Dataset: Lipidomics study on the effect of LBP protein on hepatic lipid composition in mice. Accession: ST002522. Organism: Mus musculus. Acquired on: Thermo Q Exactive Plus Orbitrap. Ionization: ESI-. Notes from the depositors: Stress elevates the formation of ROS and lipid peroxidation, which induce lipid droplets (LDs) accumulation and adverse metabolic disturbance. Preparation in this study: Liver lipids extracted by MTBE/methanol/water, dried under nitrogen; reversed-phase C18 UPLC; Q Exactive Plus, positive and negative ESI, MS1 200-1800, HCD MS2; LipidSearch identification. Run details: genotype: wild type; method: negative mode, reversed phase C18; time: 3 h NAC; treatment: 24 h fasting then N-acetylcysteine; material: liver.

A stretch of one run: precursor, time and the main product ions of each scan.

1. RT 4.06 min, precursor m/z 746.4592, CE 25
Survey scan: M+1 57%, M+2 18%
++++ over 70%: 414.1873, 746.4595 | +++ 30 to 70%: 99.9249 | ++ 10 to 30%: 301.2142, 331.2639, 429.1768, 447.1855 | + up to 10%: 115.9197, 277.7654, 319.2263, 331.2212, 355.9606

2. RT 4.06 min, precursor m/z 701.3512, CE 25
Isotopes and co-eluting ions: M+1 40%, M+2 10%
++++ over 70%: 115.9197, 158.9749 | ++ 10 to 30%: 256.3121, 301.2046, 301.2377, 421.3626, 572.0953

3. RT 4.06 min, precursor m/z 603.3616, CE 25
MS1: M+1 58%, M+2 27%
++++ over 70%: 227.0778, 277.1223 | +++ 30 to 70%: 116.9688, 301.2093 | ++ 10 to 30%: 187.7944

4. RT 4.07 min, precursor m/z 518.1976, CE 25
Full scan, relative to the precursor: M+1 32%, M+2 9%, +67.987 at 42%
++++ over 70%: 99.9242, 115.9195 | +++ 30 to 70%: 128.0318, 147.0616, 215.0316, 423.6837, 509.7599

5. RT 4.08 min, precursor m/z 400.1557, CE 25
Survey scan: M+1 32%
++++ over 70%: 355.1580 | +++ 30 to 70%: 99.9246, 115.9197 | ++ 10 to 30%: 116.9274, 144.9223, 301.2112, 332.2682 | + up to 10%: 93.9511, 258.1547, 301.2426, 324.9332, 329.9199

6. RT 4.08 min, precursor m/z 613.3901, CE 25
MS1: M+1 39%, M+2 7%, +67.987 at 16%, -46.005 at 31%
++++ over 70%: 277.1222 | +++ 30 to 70%: 227.5701, 301.2250 | ++ 10 to 30%: 96.3993, 115.9203

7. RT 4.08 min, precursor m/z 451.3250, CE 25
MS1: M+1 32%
++++ over 70%: 451.3252 | + up to 10%: 118.8985, 119.8990, 141.0944, 164.1430, 301.2367

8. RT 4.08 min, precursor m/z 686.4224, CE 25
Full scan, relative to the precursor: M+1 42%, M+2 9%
++++ over 70%: 355.1581 | +++ 30 to 70%: 431.1901 | ++ 10 to 30%: 99.9247, 116.9274 | + up to 10%: 98.9782, 115.9199, 301.2062, 301.2443, 427.1595, 431.2538

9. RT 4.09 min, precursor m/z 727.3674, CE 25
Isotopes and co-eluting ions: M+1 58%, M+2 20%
++++ over 70%: 115.9195, 158.9749 | +++ 30 to 70%: 227.1980, 591.1819 | ++ 10 to 30%: 100.9328, 144.9079, 174.9553, 232.9808, 257.8522, 301.2054, 461.2255, 474.2725, 715.1461

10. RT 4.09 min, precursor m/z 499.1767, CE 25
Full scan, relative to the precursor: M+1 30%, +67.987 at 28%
++++ over 70%: 431.1913 | +++ 30 to 70%: 99.9248, 304.9168 | ++ 10 to 30%: 125.0956, 174.9546

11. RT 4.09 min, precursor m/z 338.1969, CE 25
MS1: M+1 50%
++++ over 70%: 86.9764, 89.7243, 166.1655, 235.1216

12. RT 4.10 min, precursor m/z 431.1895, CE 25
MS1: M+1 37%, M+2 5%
++++ over 70%: 431.1894 | +++ 30 to 70%: 99.9247, 116.9275 | ++ 10 to 30%: 115.9196, 427.1580 | + up to 10%: 100.9327, 199.9774, 254.0240, 271.0268, 280.0412, 281.0483, 294.0561, 302.0611, 320.0734, 351.1259, 395.1686, 399.1220, 413.1807

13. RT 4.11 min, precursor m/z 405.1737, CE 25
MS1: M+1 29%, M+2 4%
++++ over 70%: 405.1740 | +++ 30 to 70%: 99.9244, 116.9274 | ++ 10 to 30%: 115.9196, 387.1642 | + up to 10%: 80.9023, 91.0150, 110.9358, 156.9288, 168.0456, 200.9191, 301.2113, 318.2571, 377.4009, 401.1441

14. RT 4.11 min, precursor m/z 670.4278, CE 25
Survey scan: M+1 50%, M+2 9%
++++ over 70%: 670.4277 | ++ 10 to 30%: 99.9248, 338.1559, 371.1527, 414.1868 | + up to 10%: 115.9198, 168.0531, 174.9552, 228.2636, 255.2334, 296.2048, 301.2412, 331.2639, 396.1760, 428.1655, 505.4509, 527.0466

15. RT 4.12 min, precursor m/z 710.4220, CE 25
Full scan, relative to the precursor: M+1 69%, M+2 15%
++++ over 70%: 379.1570 | +++ 30 to 70%: 226.8009, 431.1905 | ++ 10 to 30%: 113.8450, 115.9200, 301.2051, 301.2398, 332.0097, 395.2258, 533.9030

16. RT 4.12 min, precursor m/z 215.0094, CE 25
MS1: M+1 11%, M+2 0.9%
++++ over 70%: 215.0092 | + up to 10%: 214.9604, 215.0479, 215.0586, 215.1275

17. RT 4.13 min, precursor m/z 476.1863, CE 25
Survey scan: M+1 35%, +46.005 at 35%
++++ over 70%: 279.2331 | +++ 30 to 70%: 99.9251, 115.9199 | ++ 10 to 30%: 184.1419, 219.8448, 301.2066, 384.9874, 431.1900, 432.2102 | + up to 10%: 145.8752, 263.0677, 301.2365, 311.9826, 401.0045

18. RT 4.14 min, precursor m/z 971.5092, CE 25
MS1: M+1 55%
++++ over 70%: 152.9950 | +++ 30 to 70%: 301.2085 | ++ 10 to 30%: 119.0142, 137.8764, 433.2364, 971.5002

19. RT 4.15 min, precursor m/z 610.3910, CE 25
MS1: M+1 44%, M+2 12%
++++ over 70%: 355.1581 | + up to 10%: 116.9276, 301.2286

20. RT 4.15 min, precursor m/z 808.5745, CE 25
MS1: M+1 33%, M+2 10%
++++ over 70%: 283.2640, 808.5752 | ++ 10 to 30%: 284.2671, 368.2425, 723.5972 | + up to 10%: 88.0768, 111.0847, 180.7962, 224.1074, 228.2703, 283.3004, 444.2673, 646.6071, 724.6061, 740.7872, 779.1663

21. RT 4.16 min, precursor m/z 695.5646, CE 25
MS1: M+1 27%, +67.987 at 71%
++++ over 70%: 283.2642 | ++ 10 to 30%: 255.2323, 695.5648 | + up to 10%: 283.2278, 283.3005, 284.2668, 301.2164, 355.1578

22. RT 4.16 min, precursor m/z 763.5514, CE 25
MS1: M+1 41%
++++ over 70%: 283.2642 | +++ 30 to 70%: 255.2325, 695.5647 | ++ 10 to 30%: 763.5477 | + up to 10%: 267.8863, 284.2675, 299.3430, 301.2124, 432.1893

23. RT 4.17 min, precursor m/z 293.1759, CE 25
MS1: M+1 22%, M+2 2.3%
++++ over 70%: 221.1542, 236.1050, 293.1780 | ++ 10 to 30%: 220.1466 | + up to 10%: 96.9589, 193.1593, 249.1859

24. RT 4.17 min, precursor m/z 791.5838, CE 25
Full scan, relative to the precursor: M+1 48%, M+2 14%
++++ over 70%: 283.2640 | ++ 10 to 30%: 723.5963 | + up to 10%: 284.2672, 791.5838

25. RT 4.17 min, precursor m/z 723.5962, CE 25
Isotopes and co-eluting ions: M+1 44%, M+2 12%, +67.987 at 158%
++++ over 70%: 283.2640 | + up to 10%: 284.2674, 723.5975

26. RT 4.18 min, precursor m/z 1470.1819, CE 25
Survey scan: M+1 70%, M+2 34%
++++ over 70%: 283.2640 | ++ 10 to 30%: 723.5961 | + up to 10%: 284.2673, 722.5983, 1470.1805

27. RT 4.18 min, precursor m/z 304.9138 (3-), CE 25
++++ over 70%: 174.9553 | ++ 10 to 30%: 304.9137 | + up to 10%: 146.9604, 226.9331

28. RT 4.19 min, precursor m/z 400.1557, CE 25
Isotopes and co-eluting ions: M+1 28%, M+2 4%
++++ over 70%: 355.1580 | +++ 30 to 70%: 99.9247, 115.9196 | ++ 10 to 30%: 116.9275, 144.9225 | + up to 10%: 100.9325, 301.2213, 332.2686, 343.1571, 355.1067

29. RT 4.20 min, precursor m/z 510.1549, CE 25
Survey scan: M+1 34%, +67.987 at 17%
++++ over 70%: 398.1763, 442.1661 | +++ 30 to 70%: 313.3004, 386.1752 | ++ 10 to 30%: 112.9848, 174.9559, 187.9415, 231.9319, 301.2350, 304.9136, 305.9189, 312.2984, 397.1690, 429.1587 | + up to 10%: 115.9197, 118.9860, 144.9225, 311.2961

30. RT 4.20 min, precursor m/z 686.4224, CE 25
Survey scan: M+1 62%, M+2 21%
++++ over 70%: 355.1575 | +++ 30 to 70%: 431.1900 | ++ 10 to 30%: 115.9195, 116.9272 | + up to 10%: 99.9248, 299.3642, 301.2127, 301.2465, 355.1974, 376.3761

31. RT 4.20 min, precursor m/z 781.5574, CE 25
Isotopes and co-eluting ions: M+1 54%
++++ over 70%: 283.2640, 781.5544 | +++ 30 to 70%: 301.2217 | ++ 10 to 30%: 284.2669, 341.2205, 705.8080, 723.5994 | + up to 10%: 269.7682, 761.0760

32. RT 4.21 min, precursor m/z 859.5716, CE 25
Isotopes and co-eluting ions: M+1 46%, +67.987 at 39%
++++ over 70%: 283.2637 | +++ 30 to 70%: 723.5950 | ++ 10 to 30%: 226.9701, 791.5806 | + up to 10%: 78.9444, 110.9340, 112.9843, 247.8753, 342.2884, 563.8957, 765.5861, 799.6678

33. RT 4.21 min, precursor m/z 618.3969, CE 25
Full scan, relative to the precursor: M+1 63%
++++ over 70%: 618.3971 | +++ 30 to 70%: 338.1554, 362.1559 | ++ 10 to 30%: 151.8965, 216.8975

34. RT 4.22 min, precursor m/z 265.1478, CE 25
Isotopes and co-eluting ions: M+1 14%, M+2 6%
++++ over 70%: 265.1476 | + up to 10%: 96.9590

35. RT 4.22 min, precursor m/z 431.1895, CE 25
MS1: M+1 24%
++++ over 70%: 399.1232, 431.1901 | +++ 30 to 70%: 99.9246 | ++ 10 to 30%: 115.9197, 116.9275 | + up to 10%: 158.9775, 160.8924, 226.9653, 268.7923, 280.0399, 294.0578, 301.2135, 320.0732, 413.1752, 425.1423, 427.1577

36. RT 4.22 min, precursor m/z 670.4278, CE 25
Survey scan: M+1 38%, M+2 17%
++++ over 70%: 670.4292 | +++ 30 to 70%: 414.1877 | ++ 10 to 30%: 99.9245, 174.9551, 338.1565, 371.1537 | + up to 10%: 82.9774, 104.0673, 141.0440, 301.2097, 310.7089, 411.7444

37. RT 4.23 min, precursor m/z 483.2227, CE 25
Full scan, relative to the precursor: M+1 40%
++++ over 70%: 483.2229 | ++ 10 to 30%: 255.2325 | + up to 10%: 76.7013, 94.4147, 110.8191, 134.4309, 142.3116, 172.2332, 227.5767, 301.2267

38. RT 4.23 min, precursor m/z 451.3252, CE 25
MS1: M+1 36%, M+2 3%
++++ over 70%: 451.3249 | + up to 10%: 451.4705

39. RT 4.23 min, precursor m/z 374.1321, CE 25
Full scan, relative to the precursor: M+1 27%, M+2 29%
++++ over 70%: 374.1321 | +++ 30 to 70%: 338.1553 | + up to 10%: 99.9248, 115.9195, 116.9274, 118.8987, 134.8935, 135.9015

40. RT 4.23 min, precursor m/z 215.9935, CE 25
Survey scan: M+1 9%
++++ over 70%: 215.9928 | + up to 10%: 125.8722, 144.0081, 157.8622

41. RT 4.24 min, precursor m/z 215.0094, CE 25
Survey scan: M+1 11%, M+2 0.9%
++++ over 70%: 215.0093 | + up to 10%: 214.9610, 214.9703, 215.0588, 215.1278

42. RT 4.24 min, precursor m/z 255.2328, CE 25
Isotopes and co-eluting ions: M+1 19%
++++ over 70%: 255.2327 | + up to 10%: 186.9282

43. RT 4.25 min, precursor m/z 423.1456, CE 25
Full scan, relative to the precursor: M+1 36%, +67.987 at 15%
++++ over 70%: 355.1580 | + up to 10%: 116.9274, 196.8844, 228.7454, 301.2243, 351.4194, 355.1988

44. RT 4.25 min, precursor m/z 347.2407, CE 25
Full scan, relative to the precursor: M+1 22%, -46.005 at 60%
++++ over 70%: 90.9995 | +++ 30 to 70%: 227.2399, 227.2619, 301.2100 | ++ 10 to 30%: 279.2275

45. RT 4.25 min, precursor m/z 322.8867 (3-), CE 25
++++ over 70%: 174.9553 | ++ 10 to 30%: 106.9273, 146.9602, 186.9286, 232.8912, 254.9175, 255.2339, 301.2240 | + up to 10%: 167.4382, 168.0465, 168.2489, 238.8999, 304.6742, 525.8025, 950.8317

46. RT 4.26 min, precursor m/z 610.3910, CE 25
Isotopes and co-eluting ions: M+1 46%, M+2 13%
++++ over 70%: 355.1579 | + up to 10%: 115.9196, 116.9275

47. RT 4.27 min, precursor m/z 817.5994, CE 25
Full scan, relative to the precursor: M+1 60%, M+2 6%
++++ over 70%: 283.2641, 309.2798 | +++ 30 to 70%: 749.6110 | ++ 10 to 30%: 817.5986 | + up to 10%: 228.2598, 284.2673, 310.2848

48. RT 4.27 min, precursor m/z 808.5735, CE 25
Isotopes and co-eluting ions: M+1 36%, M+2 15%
++++ over 70%: 283.2639, 808.5766 | ++ 10 to 30%: 284.2680, 368.2433, 723.5961 | + up to 10%: 87.0159, 104.1082, 110.9418, 164.8335, 283.2968, 353.3223, 378.4152

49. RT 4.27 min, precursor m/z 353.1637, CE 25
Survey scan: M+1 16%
++++ over 70%: 353.1620 | ++ 10 to 30%: 114.9330, 281.2484 | + up to 10%: 89.0232, 97.8986, 97.9302, 99.9248, 113.9253, 227.1314, 227.1530, 255.2276, 301.2245, 309.1728, 323.1526, 341.1624

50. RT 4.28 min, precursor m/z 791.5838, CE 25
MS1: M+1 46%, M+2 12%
++++ over 70%: 283.2640 | ++ 10 to 30%: 723.5961 | + up to 10%: 284.2672, 791.5849

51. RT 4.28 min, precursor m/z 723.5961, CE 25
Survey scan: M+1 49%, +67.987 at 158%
++++ over 70%: 283.2640 | ++ 10 to 30%: 723.5967 | + up to 10%: 284.2677

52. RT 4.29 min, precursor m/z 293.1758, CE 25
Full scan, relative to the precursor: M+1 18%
++++ over 70%: 236.1049, 293.1781 | +++ 30 to 70%: 221.1542 | ++ 10 to 30%: 220.1464 | + up to 10%: 193.1590, 249.1863

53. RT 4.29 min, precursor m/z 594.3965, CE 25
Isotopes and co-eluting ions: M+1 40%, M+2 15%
++++ over 70%: 594.3964 | +++ 30 to 70%: 338.1556 | + up to 10%: 99.9247, 173.8236, 182.1502, 227.1659, 227.1876, 255.2331, 290.0735, 301.2156, 322.8884, 452.4716

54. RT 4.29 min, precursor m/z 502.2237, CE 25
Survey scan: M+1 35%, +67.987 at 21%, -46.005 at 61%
++++ over 70%: 190.9642 | +++ 30 to 70%: 385.2039, 429.1948, 502.2226 | ++ 10 to 30%: 146.9741, 174.9548, 341.2159 | + up to 10%: 103.9189, 120.8828, 144.9062, 153.8552, 219.8445, 244.2178, 283.2644, 301.2039, 301.2387, 304.9151, 457.2271

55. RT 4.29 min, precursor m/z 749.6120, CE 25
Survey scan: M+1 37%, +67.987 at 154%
++++ over 70%: 283.2641, 309.2797 | ++ 10 to 30%: 749.6163 | + up to 10%: 284.2679, 301.2243, 310.2828

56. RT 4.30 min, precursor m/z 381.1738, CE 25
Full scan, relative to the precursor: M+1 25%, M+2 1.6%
++++ over 70%: 381.1738 | ++ 10 to 30%: 116.9275 | + up to 10%: 99.9247, 100.9324, 115.9197, 117.9348, 337.1840, 351.1630, 369.1734, 377.1404

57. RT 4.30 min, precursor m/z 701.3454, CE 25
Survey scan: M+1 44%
++++ over 70%: 701.3395 | +++ 30 to 70%: 612.3556, 656.3482 | ++ 10 to 30%: 196.1469, 226.8499, 271.7578, 397.2301

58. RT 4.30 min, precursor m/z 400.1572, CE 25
++++ over 70%: 99.9247, 115.9198, 355.1579, 364.1709 | +++ 30 to 70%: 118.8987 | ++ 10 to 30%: 116.9275, 135.9018, 144.9224 | + up to 10%: 94.0061, 100.0352, 100.9322, 134.8936, 226.9472, 301.2101, 301.2420, 320.1794

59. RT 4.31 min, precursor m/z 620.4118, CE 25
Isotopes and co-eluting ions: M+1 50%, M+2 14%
++++ over 70%: 620.4117 | +++ 30 to 70%: 338.1553, 364.1714 | + up to 10%: 99.9247, 155.0987, 227.9656, 227.9859, 255.2322, 281.2486

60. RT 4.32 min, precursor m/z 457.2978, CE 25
++++ over 70%: 425.1396 | +++ 30 to 70%: 115.9196 | ++ 10 to 30%: 116.9273, 172.9538, 174.9553, 283.2646 | + up to 10%: 83.0488, 99.9243, 100.9327, 150.1834, 152.9943, 160.8923, 230.0926, 276.8972, 304.9145, 320.8866, 422.1731

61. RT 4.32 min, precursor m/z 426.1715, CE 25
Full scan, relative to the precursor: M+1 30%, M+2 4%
++++ over 70%: 381.1738 | +++ 30 to 70%: 99.9247, 115.9197 | ++ 10 to 30%: 116.9274, 144.9226 | + up to 10%: 100.9324, 338.2027, 382.1907

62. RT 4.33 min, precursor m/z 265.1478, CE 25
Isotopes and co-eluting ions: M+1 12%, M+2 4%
++++ over 70%: 265.1477 | + up to 10%: 96.9590

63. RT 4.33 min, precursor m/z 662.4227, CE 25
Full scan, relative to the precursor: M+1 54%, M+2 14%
++++ over 70%: 381.1738 | + up to 10%: 116.9275

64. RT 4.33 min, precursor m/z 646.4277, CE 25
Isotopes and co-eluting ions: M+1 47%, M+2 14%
++++ over 70%: 646.4274 | +++ 30 to 70%: 364.1708 | + up to 10%: 99.9246, 281.2483, 364.1168, 382.1829, 397.1688

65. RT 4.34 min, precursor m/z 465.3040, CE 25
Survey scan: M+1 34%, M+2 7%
++++ over 70%: 465.2978 | + up to 10%: 90.9323, 96.9589, 118.8350, 146.9227, 174.9553, 182.9552, 192.9283, 209.8006, 228.1934, 301.2175, 376.8340, 397.2314, 419.2445, 436.8946

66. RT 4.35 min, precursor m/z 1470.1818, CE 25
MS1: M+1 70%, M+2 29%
++++ over 70%: 283.2642 | +++ 30 to 70%: 723.5967 | + up to 10%: 284.2672, 722.5977, 724.6002

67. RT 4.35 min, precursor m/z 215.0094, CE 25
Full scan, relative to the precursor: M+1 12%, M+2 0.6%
++++ over 70%: 215.0093 | + up to 10%: 214.9598, 215.0481, 215.0575, 215.1278

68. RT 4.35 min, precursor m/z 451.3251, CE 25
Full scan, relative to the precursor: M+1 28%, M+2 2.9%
++++ over 70%: 451.3249 | + up to 10%: 451.1770, 451.4730

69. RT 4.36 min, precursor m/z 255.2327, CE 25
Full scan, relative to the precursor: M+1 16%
++++ over 70%: 255.2326 | + up to 10%: 186.9288

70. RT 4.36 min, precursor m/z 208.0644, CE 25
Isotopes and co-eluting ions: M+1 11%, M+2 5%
++++ over 70%: 208.0643 | + up to 10%: 79.9560, 103.9187, 159.8589, 162.9824, 163.9857, 164.0709, 164.1066, 164.8206

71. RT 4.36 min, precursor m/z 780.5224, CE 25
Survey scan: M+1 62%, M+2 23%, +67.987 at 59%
++++ over 70%: 780.5232 | ++ 10 to 30%: 99.9248, 283.2639, 707.4941 | + up to 10%: 115.9196, 116.9278, 157.9668, 159.8929, 199.9765, 214.9277, 301.2142, 383.1899, 386.2135, 424.1418, 424.2300, 440.2234, 442.2384, 466.2398

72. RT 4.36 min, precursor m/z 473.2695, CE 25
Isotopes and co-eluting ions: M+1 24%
++++ over 70%: 473.2726 | ++ 10 to 30%: 188.9979 | + up to 10%: 116.9275, 136.8543, 145.0080, 208.1092, 228.9866, 276.8968, 301.2046, 340.2628, 427.2663

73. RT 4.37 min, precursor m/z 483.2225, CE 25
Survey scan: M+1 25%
++++ over 70%: 483.2213 | ++ 10 to 30%: 255.2324 | + up to 10%: 115.9192, 116.0016, 228.8631, 301.2159, 427.9541, 447.6685

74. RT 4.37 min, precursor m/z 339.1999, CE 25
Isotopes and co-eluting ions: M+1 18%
++++ over 70%: 339.1998 | + up to 10%: 75.0076, 81.0977, 90.9515, 110.9425, 158.9275
